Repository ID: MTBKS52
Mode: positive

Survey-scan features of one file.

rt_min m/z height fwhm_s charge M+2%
5.72 579.092 3.9e3 4 1 9
5.72 1157.161 1.4e2 3 - -
5.72 578.091 1.2e2 4 - -
5.72 582.097 8.5e1 4 - -
5.72 611.088 7.8e1 4 1 -
5.72 673.032 7.8e1 4 - -
5.77 549.088 8.9e2 4 1 9
5.83 745.143 3.8e2 4 1 -
5.83 805.154 1.8e2 4 1 -
5.84 113.969 6.6e1 66 - -
5.89 775.149 2.3e3 3 1 12
5.89 727.137 1.8e2 3 1 -
5.90 778.171 7.2e1 5 - -
5.98 745.144 4.5e2 4 1 14
5.99 461.179 1.1e2 3 - -
5.99 806.158 9.7e1 3 - -
6.05 775.149 2.0e3 4 1 -
6.05 579.103 7.6e1 4 - -
6.06 727.137 2.4e2 4 1 -
6.06 778.162 8.4e1 3 - -
6.26 803.152 7.5e1 4 1 -
6.32 481.289 8.1e1 3 1 -
6.48 130.971 6.7e1 65 - -
6.64 549.269 7.3e1 4 - -
6.77 158.963 1.4e2 120 - -
7.03 130.973 6.6e1 6 - -
7.05 158.963 1.4e2 105 - -
7.09 331.066 3.6e2 6 1 -
7.12 527.119 1.0e2 7 1 -
7.13 352.203 6.6e1 3 - -
7.15 293.202 2.8e2 6 1 -
7.15 276.197 9.7e1 7 - -
7.15 383.137 6.8e1 7 - -
7.17 351.199 2.7e2 7 - -
7.17 364.117 1.3e2 8 - -
7.18 275.190 4.2e2 6 - -
7.18 710.320 1.5e2 6 - -
7.18 195.135 1.1e2 7 1 -
7.28 527.121 8.0e1 8 - -
7.29 527.129 8.2e1 6 - -
7.30 113.969 7.3e1 38 - -
7.38 130.971 6.6e1 16 - -
7.51 165.127 6.6e1 7 - -
7.56 195.137 1.5e2 8 - -
7.63 353.214 2.2e2 9 - -
7.63 295.217 2.1e2 8 - -
7.63 714.348 1.1e2 8 - -
7.63 715.356 9.8e1 7 - -
7.64 277.208 1.6e2 8 - -
7.68 179.141 1.3e2 4 - -
7.73 179.143 1.4e2 4 - -
7.73 161.133 1.1e2 7 - -
7.91 549.277 9.1e1 9 - -
8.13 393.083 6.6e1 5 - -
8.13 505.201 6.7e1 4 - -
8.49 158.963 1.3e2 114 - -
9.06 474.222 6.8e1 6 - -
9.12 432.216 2.0e2 17 1 -
9.18 409.142 2.0e2 13 1 -
9.18 418.202 1.5e2 17 1 -
9.19 404.187 9.0e1 15 - -
9.20 387.160 7.2e2 15 1 -
9.20 105.075 9.7e1 15 1 -
9.21 404.195 8.6e1 3 - -
10.31 699.308 9.3e1 11 - -
10.43 497.282 9.0e1 14 - -
10.44 659.321 6.6e1 14 1 -
10.45 700.308 1.3e2 7 - -
10.45 354.258 1.1e2 4 - -
10.46 730.227 1.4e2 4 1 25
10.48 261.214 8.1e1 10 - -
10.48 367.132 7.0e1 11 - -
10.51 695.361 8.6e1 8 1 -
10.55 476.250 1.7e2 16 - -
10.57 700.317 1.5e2 3 - -
10.59 700.306 1.4e2 4 - -
10.60 518.292 4.5e2 20 1 -
10.66 701.300 7.6e1 19 - -
10.70 699.308 4.4e2 20 1 -
10.71 353.253 4.8e2 20 1 -
10.71 694.354 2.5e2 20 1 -
10.71 730.234 1.6e2 19 1 -
10.71 261.216 8.2e1 11 - -
10.71 367.130 7.1e1 11 - -
10.80 476.252 1.8e2 4 - -
10.82 519.301 1.4e2 6 - -
10.86 277.206 1.8e2 6 - -
10.94 277.205 2.0e2 5 1 -
11.08 277.208 2.5e2 18 - -
11.24 333.231 8.9e1 31 1 -
11.35 487.222 1.0e2 6 - -
11.41 522.295 1.5e2 3 - -
11.47 538.272 1.2e2 11 - -
11.49 261.212 7.6e1 8 - -
11.53 479.268 2.2e2 19 - -
11.55 333.231 8.4e1 5 - -
11.56 487.218 1.5e2 14 1 -
11.57 478.264 7.5e2 19 - -
11.58 261.217 9.4e1 13 - -
11.58 469.208 7.4e1 18 1 -
11.58 537.269 3.7e2 18 - -
11.58 335.246 1.1e2 19 - -
11.59 1051.521 7.9e1 4 - -
11.61 579.240 9.5e1 6 - -
11.61 354.254 8.5e1 11 - -
11.63 520.304 1.8e3 19 1 -
11.63 542.287 7.5e1 3 - -
11.65 579.246 1.1e2 8 1 -
11.67 354.258 1.0e2 11 - -
11.69 532.316 9.3e1 16 - -
11.69 261.214 9.2e1 6 - -
11.70 353.253 3.8e2 18 - -
11.87 522.250 8.3e1 15 1 -
12.11 112.021 1.0e2 86 - -
12.21 454.270 2.0e2 16 1 -
12.21 522.322 9.8e1 9 - -
12.26 496.310 5.5e2 16 1 6
12.56 522.323 3.2e2 15 1 -
12.84 139.991 6.7e1 24 - -
13.21 139.993 7.5e1 9 - -
13.38 139.990 7.0e1 8 - -
13.62 465.237 7.3e1 23 - -
13.64 311.248 1.7e2 22 - -
13.81 139.991 8.8e1 59 - -
13.87 184.983 7.0e1 4 - -
13.89 141.976 7.1e1 8 - -
14.15 335.140 9.0e1 6 1 -
14.17 279.224 2.1e2 8 - -
14.27 143.964 6.9e1 34 - -
14.27 615.363 1.0e2 7 - -
14.28 616.374 1.5e2 7 - -
14.29 600.377 2.9e2 5 1 11
14.29 617.379 1.6e2 8 1 -
14.30 599.372 1.7e2 7 - -
14.30 634.384 9.7e1 4 - -
14.31 633.373 1.9e2 7 1 -
14.32 539.161 9.9e1 11 1 -
14.37 466.242 8.2e1 13 - -
14.38 505.221 1.4e2 6 - -
14.44 448.236 1.0e2 8 - -
14.52 270.088 7.3e1 3 - -
14.57 541.157 6.7e1 19 1 -
14.58 448.231 1.0e2 27 - -
14.60 465.236 3.8e2 37 1 -
14.61 447.227 3.6e2 40 1 -
14.64 311.248 1.2e2 31 1 -
14.64 256.260 7.0e1 5 1 -
14.67 505.225 2.0e2 38 - -
14.70 731.384 7.0e1 11 - -
14.71 539.163 1.2e2 16 - -
14.71 541.163 7.5e1 8 - -
14.73 313.263 7.6e1 16 - -
14.76 541.156 6.8e1 5 - -
14.86 143.962 8.0e1 8 - -
14.95 465.233 7.3e1 4 - -
14.99 337.156 1.1e2 5 - -
15.03 243.878 8.0e1 7 - -
15.04 243.882 9.3e1 24 - -
15.04 507.241 6.7e1 9 - -
15.12 143.964 1.3e2 42 - -
15.12 140.998 9.8e1 26 - -
15.14 111.525 1.6e2 46 - -
15.14 111.020 8.1e2 60 - -
15.14 182.969 8.3e1 7 - -
15.18 507.236 7.4e1 8 - -
15.19 112.019 4.5e2 52 - -
15.20 139.991 2.1e2 53 - -
15.20 184.985 1.4e2 45 1 -
15.20 113.020 9.4e1 45 - -
15.20 141.988 9.2e1 7 - -
15.22 141.961 8.3e1 6 - -
15.24 112.522 1.0e2 41 - -
15.25 589.203 9.9e1 6 - -
15.25 100.514 2.5e2 46 - -
15.28 589.211 9.0e1 6 - -
15.29 507.240 7.7e1 11 - -
15.30 186.977 6.6e1 13 - -
15.31 593.237 5.8e2 5 1 11
15.35 243.881 7.4e1 6 - -
15.36 101.078 6.7e1 5 - -
15.47 182.968 8.0e1 7 - -
15.47 143.965 9.8e1 19 - -
15.52 141.981 8.4e1 3 - -
15.53 562.496 6.7e1 9 - -
15.55 184.985 1.0e2 26 - -
15.57 536.482 7.0e1 10 - -
15.58 593.232 6.9e1 6 - -
15.58 590.530 8.0e1 25 - -
15.60 182.966 7.8e1 8 - -
15.64 141.963 8.1e1 4 - -
15.64 182.969 7.2e1 8 - -
15.66 524.476 7.0e1 6 1 -
15.69 564.507 8.5e1 9 1 -
15.69 536.482 6.6e1 12 - -
15.71 101.076 8.7e1 39 - -
15.73 606.559 6.8e1 12 - -
15.74 143.961 7.5e1 5 - -
15.75 590.524 7.0e1 20 - -
15.77 604.539 7.6e1 25 - -
15.78 564.517 8.4e1 36 - -
15.79 550.499 7.9e1 51 - -
15.79 397.192 6.9e1 3 - -
15.79 554.528 6.9e1 31 - -
15.80 578.531 8.2e1 14 1 -
15.80 141.964 7.9e1 5 - -
15.80 538.500 7.5e1 32 - -
15.82 576.515 7.3e1 33 - -
15.84 568.536 8.3e1 5 - -
15.84 582.552 7.2e1 5 - -
15.86 566.530 8.4e1 21 - -
15.89 141.963 1.0e2 3 - -
15.90 143.964 7.0e1 9 - -
15.92 592.542 9.1e1 30 - -
15.92 538.502 7.8e1 23 1 -
15.92 554.530 7.3e1 12 - -
15.93 441.293 6.7e1 10 - -
15.96 284.285 2.2e2 5 - -
16.00 580.542 8.8e1 56 - -
16.01 578.525 9.0e1 21 - -
16.01 590.529 7.3e1 16 - -
16.02 618.559 7.8e1 16 - -
16.02 550.502 7.2e1 12 1 -
16.02 540.513 6.7e1 7 - -
16.02 310.291 1.2e3 3 - -
16.02 367.270 2.0e2 5 - -
16.02 564.514 8.1e1 10 - -
16.02 608.570 7.9e1 29 - -
16.03 311.302 3.8e2 5 1 -
16.03 566.523 7.7e1 10 - -
16.04 604.547 7.8e1 26 - -
16.05 620.571 7.6e1 32 - -
16.08 141.968 6.8e1 6 - -
16.09 578.536 7.9e1 3 - -
16.11 594.553 8.6e1 21 - -
16.11 606.561 8.0e1 4 - -
16.11 538.500 6.9e1 23 - -
16.12 592.548 8.9e1 6 - -
16.16 568.544 6.9e1 19 - -
16.18 336.312 3.5e2 4 1 -
16.18 566.530 9.3e1 7 - -
16.18 319.288 7.7e1 3 - -
16.19 552.518 8.8e1 15 - -
16.22 144.986 6.8e1 62 - -
16.23 592.540 8.4e1 11 - -
16.23 634.584 7.2e1 26 - -
16.28 608.571 7.3e1 7 - -
16.30 592.544 7.8e1 17 - -
16.31 607.251 3.6e2 3 1 -
16.31 606.244 2.0e2 3 - -
16.31 606.558 8.9e1 4 - -
16.33 618.563 7.2e1 9 - -
16.34 564.507 7.4e1 4 - -
16.36 568.545 6.7e1 5 - -
16.37 566.533 7.8e1 3 - -
16.42 615.103 6.7e1 7 - -
16.44 610.144 4.1e2 11 1 52
16.44 624.164 1.2e2 12 1 46
16.44 594.561 7.5e1 13 - -
16.45 618.556 6.8e1 8 - -
16.46 566.528 7.0e1 10 - -
16.48 813.454 8.1e1 4 1 -
16.49 604.538 6.7e1 17 - -
16.51 101.076 1.5e2 81 - -
16.56 566.521 6.6e1 9 - -
16.65 414.252 3.3e2 5 - -
16.65 803.485 2.7e2 3 1 -
16.65 149.027 1.2e2 4 - -
16.66 413.242 1.2e3 4 - -
16.66 391.266 4.8e2 3 1 -
16.66 149.024 1.3e2 4 - -
16.68 393.279 3.1e2 4 - -
16.70 580.544 6.8e1 8 - -
16.76 578.521 6.9e1 7 1 -
16.79 541.088 2.4e2 6 1 38
16.80 536.132 5.3e2 5 1 37
16.81 594.557 8.5e1 16 - -
16.81 606.555 7.7e1 14 - -
16.83 566.523 6.6e1 7 - -
16.86 620.563 7.2e1 3 1 -
16.93 594.549 6.7e1 5 - -
16.96 957.479 3.1e2 5 1 -
16.97 952.509 7.4e1 4 - -
17.00 675.628 1.0e3 3 1 16
17.00 338.861 7.2e2 3 - -
17.00 321.302 4.1e2 4 - -
17.00 250.172 3.5e2 5 1 -
17.00 340.018 2.7e2 3 - -
17.00 406.306 2.0e2 3 - -
17.00 339.875 1.5e2 3 - -
17.00 228.190 1.5e2 2 - -
17.00 338.764 1.4e2 3 - -
17.00 339.642 1.3e2 3 - -
17.00 360.309 1.0e2 4 1 -
17.00 634.582 6.6e1 15 - -
17.01 338.295 2.6e3 3 - -
17.01 339.316 2.1e3 3 - -
17.01 340.345 5.0e2 3 - -
17.01 322.311 1.2e2 3 - -
17.02 954.536 3.5e2 8 1 -
17.02 312.316 2.4e2 4 - -
17.02 613.444 1.1e2 5 - -
17.03 959.493 2.1e3 8 1 19
17.04 1027.473 1.3e2 7 - -
17.05 915.380 7.1e1 6 - -
17.06 933.444 3.2e2 9 1 -
17.06 893.415 2.3e2 10 1 -
17.06 853.388 1.7e2 10 1 -
17.06 606.557 8.9e1 23 1 -
17.06 566.525 7.7e1 7 - -
17.07 594.551 1.0e2 5 - -
17.07 592.540 8.9e1 30 - -
17.07 618.557 7.1e1 14 - -
17.07 538.495 7.0e1 6 - -
17.09 419.295 1.8e2 13 - -
17.09 442.281 8.2e1 8 - -
17.10 708.458 1.3e2 7 - -
17.10 604.538 7.6e1 24 - -
17.11 763.464 1.7e2 7 - -
17.11 663.412 1.4e2 5 1 -
17.12 685.388 4.3e2 5 1 -
17.12 750.468 2.4e2 6 1 -
17.12 709.474 6.6e1 6 - -
17.12 764.477 1.9e2 7 1 -
17.12 596.566 7.4e1 9 - -
17.15 608.566 9.4e1 7 - -
17.16 580.545 8.7e1 28 - -
17.16 650.606 7.2e1 10 1 -
17.16 664.622 6.7e1 17 - -
17.16 576.513 6.6e1 12 - -
17.17 566.527 7.5e1 15 - -
17.17 441.276 2.6e2 17 - -
17.17 594.555 9.6e1 32 - -
17.17 552.509 7.5e1 10 - -
17.19 226.950 9.6e1 11 - -
17.19 590.523 8.3e1 20 - -
17.19 596.557 6.7e1 4 - -
17.20 620.575 9.5e1 16 - -
17.20 578.526 9.1e1 50 - -
17.20 634.587 8.6e1 11 1 -
17.23 648.596 8.1e1 37 - -
17.23 632.573 7.2e1 15 - -
17.23 566.531 7.4e1 6 - -
17.24 618.549 7.3e1 12 - -
17.25 636.592 8.3e1 4 1 -
17.25 650.608 7.2e1 8 - -
17.28 550.491 6.8e1 5 - -
17.28 608.570 9.7e1 37 - -
17.28 582.556 8.0e1 24 - -
17.30 421.309 8.9e1 14 - -
17.32 621.393 4.8e2 15 1 11
17.34 538.504 6.6e1 4 - -
17.35 822.481 1.1e2 6 - -
17.35 632.565 8.5e1 15 - -
17.35 158.966 7.4e1 23 - -
17.36 226.948 9.6e1 13 - -
17.36 592.536 8.0e1 6 - -
17.36 550.500 7.7e1 33 - -
17.36 610.573 7.3e1 5 - -
17.37 580.541 9.2e1 21 - -
17.37 650.601 6.6e1 8 - -
17.38 566.526 8.2e1 29 - -
17.39 564.511 8.2e1 28 - -
17.39 636.602 7.9e1 8 - -
17.39 576.516 6.9e1 6 - -
17.39 620.565 9.5e1 6 - -
17.39 634.584 9.2e1 35 - -
17.39 606.560 8.9e1 14 - -
17.39 552.514 8.2e1 9 - -
17.39 592.545 7.7e1 8 - -
17.39 624.593 6.6e1 14 - -
17.43 822.474 1.6e2 6 - -
17.43 636.594 8.5e1 17 - -
17.43 775.477 7.8e1 4 - -
17.44 798.462 5.0e3 4 1 9
17.44 792.503 1.6e3 3 1 17
17.44 1571.904 7.8e2 3 1 48
17.44 613.445 6.0e2 3 1 -
17.44 865.438 4.9e2 4 1 18
17.44 753.352 4.1e2 4 1 15
17.44 813.429 1.7e2 4 1 -
17.44 807.510 1.1e2 4 - -
17.44 862.540 1.1e2 3 - -
17.44 765.384 9.7e1 3 - -
17.44 843.454 8.8e1 3 - -
17.44 788.405 6.8e1 3 - -
17.45 771.409 1.3e3 4 1 15
17.45 731.383 9.4e2 4 1 12
17.45 691.354 7.8e2 3 - -
17.45 904.450 1.4e2 5 1 -
17.45 845.505 1.2e2 4 - -
17.45 726.407 1.1e2 4 - -
17.45 725.362 9.4e1 5 - -
17.45 787.390 8.9e1 3 - -
17.45 707.345 8.4e1 4 - -
17.45 748.385 8.3e1 3 - -
17.45 821.479 3.3e2 7 - -
17.45 833.403 1.6e2 4 1 -
17.45 1022.577 9.5e1 6 - -
17.45 805.420 8.4e1 5 - -
17.46 1021.560 1.7e2 6 - -
